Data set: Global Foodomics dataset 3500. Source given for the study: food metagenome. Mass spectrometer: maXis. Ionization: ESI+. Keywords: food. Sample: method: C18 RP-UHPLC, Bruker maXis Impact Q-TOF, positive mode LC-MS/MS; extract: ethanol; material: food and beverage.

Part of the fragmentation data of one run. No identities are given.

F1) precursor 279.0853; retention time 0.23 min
1. (84.082,7)
2. (90.056,12)
3. (109.078,9)
4. (118.086,49)
5. (132.077,100)
6. (133.078,10)
7. (141.063,11)
8. (162.115,18)
9. (170.092,23)

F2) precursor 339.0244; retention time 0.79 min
1. (112.992,100)
2. (120.080,49)
3. (130.065,29)
4. (131.002,66)
5. (149.013,23)
6. (160.996,11)
7. (172.074,13)
8. (175.086,18)
9. (179.002,11)
10. (188.990,27)
11. (194.091,11)
12. (196.065,8)
13. (200.072,15)
14. (207.000,58)
15. (215.084,12)
16. (225.010,58)
17. (243.020,19)
18. (245.015,10)

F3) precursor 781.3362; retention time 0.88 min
1. (136.077,39)
2. (147.077,36)
3. (173.055,19)
4. (201.088,13)
5. (218.112,25)
6. (235.144,46)
7. (263.139,25)
8. (272.124,14)
9. (302.098,34)
10. (329.146,14)
11. (373.135,50)
12. (435.189,23)
13. (472.210,14)
14. (519.202,23)
15. (564.232,28)
16. (607.273,12)
17. (635.268,31)
18. (781.336,100)

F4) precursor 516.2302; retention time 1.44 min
1. (70.068,11)
2. (88.040,7)
3. (143.046,6)
4. (183.149,100)
5. (184.153,17)
6. (185.056,24)
7. (189.122,18)
8. (196.061,8)
9. (203.066,21)
10. (211.145,29)
11. (213.090,5)
12. (231.061,21)
13. (248.080,4)
14. (286.176,65)
15. (287.178,8)
16. (310.102,11)
17. (328.115,41)
18. (329.117,9)

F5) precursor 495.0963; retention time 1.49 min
1. (152.986,2)
2. (179.000,3)
3. (181.017,3)
4. (191.001,14)
5. (209.013,28)
6. (210.015,3)
7. (213.005,3)
8. (227.022,48)
9. (228.026,6)
10. (245.033,100)
11. (246.038,12)
12. (247.032,3)
13. (263.044,10)
14. (343.048,21)
15. (344.055,4)
16. (361.059,94)
17. (362.062,21)
18. (363.061,3)

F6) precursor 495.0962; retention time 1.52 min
1. (116.072,4)
2. (120.079,5)
3. (152.987,5)
4. (189.086,5)
5. (191.002,15)
6. (194.996,4)
7. (209.010,25)
8. (213.123,5)
9. (227.022,54)
10. (245.033,88)
11. (246.037,14)
12. (263.044,7)
13. (343.049,18)
14. (361.059,100)
15. (362.063,16)
16. (363.068,5)
17. (422.195,4)
18. (493.244,6)

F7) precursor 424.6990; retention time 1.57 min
1. (70.068,3)
2. (103.055,4)
3. (120.081,100)
4. (121.085,8)
5. (129.067,3)
6. (173.055,9)
7. (175.119,11)
8. (191.118,10)
9. (212.140,3)
10. (231.062,4)
11. (244.091,4)
12. (255.145,25)
13. (256.149,3)
14. (272.172,8)
15. (288.083,11)
16. (343.209,19)
17. (344.211,4)
18. (359.118,6)

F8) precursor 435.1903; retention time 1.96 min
1. (143.037,41)
2. (161.049,97)
3. (171.033,25)
4. (179.059,59)
5. (189.044,43)
6. (207.053,94)
7. (225.064,75)
8. (229.112,40)
9. (235.051,18)
10. (247.120,68)
11. (248.122,9)
12. (257.106,17)
13. (275.117,44)
14. (293.127,100)
15. (294.130,12)
16. (303.112,16)
17. (321.121,39)
18. (339.133,14)

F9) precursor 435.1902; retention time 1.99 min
1. (143.039,61)
2. (161.049,92)
3. (171.032,21)
4. (179.059,84)
5. (189.043,56)
6. (198.048,18)
7. (207.055,98)
8. (225.065,76)
9. (229.111,40)
10. (235.049,18)
11. (243.074,12)
12. (247.121,69)
13. (255.082,11)
14. (275.115,39)
15. (293.127,100)
16. (294.131,11)
17. (321.119,20)
18. (339.132,26)

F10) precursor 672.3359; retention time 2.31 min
1. (124.087,31)
2. (136.075,6)
3. (170.092,56)
4. (211.147,5)
5. (233.128,16)
6. (261.123,13)
7. (281.125,16)
8. (282.124,9)
9. (299.134,50)
10. (300.145,8)
11. (340.181,6)
12. (412.222,9)
13. (503.251,12)
14. (504.255,6)
15. (509.269,28)
16. (510.269,7)
17. (654.331,6)
18. (672.334,100)

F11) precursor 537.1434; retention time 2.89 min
1. (120.080,5)
2. (129.099,4)
3. (136.072,2)
4. (205.017,32)
5. (206.020,3)
6. (213.123,10)
7. (223.028,75)
8. (224.030,8)
9. (241.038,100)
10. (242.040,13)
11. (243.040,3)
12. (258.109,2)
13. (259.048,27)
14. (260.053,4)
15. (371.081,33)
16. (372.084,12)
17. (389.088,6)
18. (390.100,3)

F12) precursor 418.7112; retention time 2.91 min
1. (84.083,17)
2. (86.098,31)
3. (110.073,5)
4. (120.081,26)
5. (129.102,100)
6. (143.043,6)
7. (157.060,6)
8. (184.072,6)
9. (185.055,11)
10. (201.088,7)
11. (202.084,18)
12. (230.077,25)
13. (235.109,6)
14. (276.169,9)
15. (311.173,5)
16. (347.195,10)
17. (377.146,8)
18. (405.213,7)

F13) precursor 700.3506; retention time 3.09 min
1. (101.072,10)
2. (129.102,11)
3. (147.116,12)
4. (227.068,6)
5. (244.092,6)
6. (262.139,37)
7. (310.175,7)
8. (340.154,10)
9. (355.124,33)
10. (361.206,9)
11. (373.136,60)
12. (411.222,7)
13. (440.216,7)
14. (458.226,8)
15. (486.218,25)
16. (504.283,15)
17. (599.302,12)
18. (700.350,100)

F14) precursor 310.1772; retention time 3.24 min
1. (70.066,6)
2. (84.082,28)
3. (86.098,30)
4. (110.072,27)
5. (120.078,6)
6. (129.102,100)
7. (130.103,8)
8. (139.090,8)
9. (156.075,5)
10. (159.090,6)
11. (170.062,12)
12. (184.108,9)
13. (209.092,22)
14. (213.122,9)
15. (224.174,9)
16. (226.118,14)
17. (227.124,6)
18. (270.178,9)

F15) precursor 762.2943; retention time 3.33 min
1. (185.093,17)
2. (201.086,15)
3. (213.087,75)
4. (261.091,12)
5. (284.124,75)
6. (300.119,42)
7. (371.157,29)
8. (385.170,18)
9. (395.153,28)
10. (413.166,100)
11. (414.167,17)
12. (466.191,11)
13. (484.203,31)
14. (500.198,30)
15. (562.215,73)
16. (563.218,15)
17. (613.247,12)
18. (649.247,22)

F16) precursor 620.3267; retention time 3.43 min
1. (136.075,28)
2. (169.133,40)
3. (183.149,76)
4. (197.128,100)
5. (198.131,11)
6. (211.143,55)
7. (277.153,11)
8. (310.211,33)
9. (311.123,67)
10. (312.126,13)
11. (374.205,21)
12. (473.273,15)
13. (477.988,20)
14. (521.258,60)
15. (522.263,17)
16. (540.003,50)
17. (558.013,17)
18. (620.326,69)

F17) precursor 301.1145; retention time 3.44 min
1. (84.047,2)
2. (86.097,58)
3. (87.101,2)
4. (112.089,2)
5. (143.117,100)
6. (144.118,6)
7. (154.046,16)
8. (188.074,3)
9. (301.111,4)

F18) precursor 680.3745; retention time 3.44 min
1. (86.098,58)
2. (129.101,31)
3. (133.060,23)
4. (169.133,44)
5. (183.148,38)
6. (187.144,24)
7. (197.128,97)
8. (199.179,93)
9. (211.145,36)
10. (227.175,100)
11. (293.112,31)
12. (302.150,36)
13. (310.213,35)
14. (368.143,25)
15. (374.210,28)
16. (578.281,44)
17. (677.350,70)
18. (678.353,28)

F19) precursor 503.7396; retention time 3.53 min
1. (86.097,18)
2. (120.080,5)
3. (143.117,5)
4. (185.164,64)
5. (186.166,5)
6. (187.143,100)
7. (188.146,12)
8. (189.124,11)
9. (197.127,13)
10. (213.158,45)
11. (214.161,7)
12. (215.138,46)
13. (270.181,8)
14. (290.171,14)
15. (296.196,33)
16. (297.198,6)
17. (314.205,24)
18. (381.283,6)

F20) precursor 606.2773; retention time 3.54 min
1. (72.082,8)
2. (86.098,9)
3. (129.103,5)
4. (150.058,12)
5. (201.123,62)
6. (202.124,6)
7. (217.080,9)
8. (227.065,6)
9. (229.116,28)
10. (230.119,6)
11. (245.076,37)
12. (246.076,5)
13. (263.140,15)
14. (344.144,100)
15. (345.148,16)
16. (429.233,5)
17. (457.231,6)
18. (606.280,5)

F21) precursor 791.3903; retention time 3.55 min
1. (183.149,47)
2. (186.123,20)
3. (205.081,9)
4. (211.144,45)
5. (214.118,22)
6. (265.117,10)
7. (293.112,26)
8. (311.170,26)
9. (368.142,33)
10. (369.150,7)
11. (374.205,35)
12. (375.209,7)
13. (424.256,8)
14. (503.247,21)
15. (504.242,7)
16. (578.279,100)
17. (579.281,39)
18. (791.387,13)

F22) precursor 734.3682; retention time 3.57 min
1. (136.076,14)
2. (183.148,60)
3. (184.152,6)
4. (186.122,24)
5. (211.142,45)
6. (212.147,6)
7. (214.117,22)
8. (311.122,50)
9. (311.170,18)
10. (312.125,11)
11. (374.204,16)
12. (424.210,6)
13. (424.255,5)
14. (521.258,100)
15. (522.261,25)
16. (523.263,5)
17. (587.315,6)
18. (734.370,6)

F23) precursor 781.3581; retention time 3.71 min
1. (86.097,19)
2. (215.140,41)
3. (217.080,12)
4. (243.133,45)
5. (245.075,73)
6. (295.167,11)
7. (356.105,11)
8. (358.159,100)
9. (359.160,18)
10. (374.119,30)
11. (459.206,19)
12. (469.190,14)
13. (487.201,86)
14. (488.204,23)
15. (572.293,16)
16. (600.281,29)
17. (601.288,11)
18. (781.358,25)

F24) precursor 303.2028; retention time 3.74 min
1. (84.082,13)
2. (86.099,6)
3. (93.071,3)
4. (103.054,17)
5. (120.081,100)
6. (121.083,10)
7. (129.101,46)
8. (130.065,4)
9. (183.149,3)
10. (224.177,5)
11. (270.171,4)

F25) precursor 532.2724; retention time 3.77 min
1. (86.098,12)
2. (120.080,9)
3. (128.107,8)
4. (129.102,23)
5. (159.089,7)
6. (173.128,100)
7. (174.132,9)
8. (185.163,11)
9. (186.123,13)
10. (188.068,16)
11. (201.122,18)
12. (224.101,7)
13. (242.113,7)
14. (316.149,7)
15. (346.088,8)
16. (370.202,11)
17. (414.161,9)
18. (506.305,9)

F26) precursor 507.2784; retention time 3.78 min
1. (72.082,4)
2. (86.097,16)
3. (103.054,2)
4. (120.080,100)
5. (121.084,9)
6. (130.048,3)
7. (148.059,21)
8. (185.163,9)
9. (213.160,5)
10. (219.148,75)
11. (220.151,12)
12. (247.143,31)
13. (248.146,6)
14. (261.142,39)
15. (262.146,6)
16. (360.223,3)

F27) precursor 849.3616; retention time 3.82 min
1. (216.097,26)
2. (229.116,13)
3. (244.091,100)
4. (245.086,13)
5. (263.141,9)
6. (315.164,7)
7. (343.160,62)
8. (344.148,28)
9. (358.159,8)
10. (472.201,26)
11. (473.199,7)
12. (507.210,10)
13. (587.228,46)
14. (588.233,12)
15. (672.315,12)
16. (700.311,29)
17. (701.313,11)
18. (849.364,28)

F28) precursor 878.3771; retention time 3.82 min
1. (229.116,34)
2. (241.080,16)
3. (243.131,16)
4. (259.091,100)
5. (263.141,15)
6. (312.156,14)
7. (340.147,31)
8. (358.160,77)
9. (359.165,14)
10. (372.175,20)
11. (469.192,22)
12. (487.200,45)
13. (521.220,13)
14. (616.245,70)
15. (617.244,14)
16. (729.323,32)
17. (730.330,22)
18. (878.374,38)

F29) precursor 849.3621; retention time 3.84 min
1. (201.121,9)
2. (216.097,27)
3. (229.117,13)
4. (244.091,100)
5. (245.075,20)
6. (263.142,12)
7. (284.122,9)
8. (326.137,10)
9. (343.159,59)
10. (344.146,32)
11. (472.198,28)
12. (507.210,12)
13. (570.217,10)
14. (587.228,48)
15. (588.234,13)
16. (700.312,24)
17. (701.314,15)
18. (849.364,23)

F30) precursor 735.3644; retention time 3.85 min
1. (120.080,26)
2. (185.090,11)
3. (213.086,17)
4. (217.132,23)
5. (234.123,8)
6. (245.126,19)
7. (262.117,30)
8. (281.111,27)
9. (319.137,29)
10. (358.159,19)
11. (360.157,16)
12. (378.164,100)
13. (379.170,20)
14. (407.089,33)
15. (432.225,17)
16. (455.213,9)
17. (493.188,36)
18. (732.384,9)
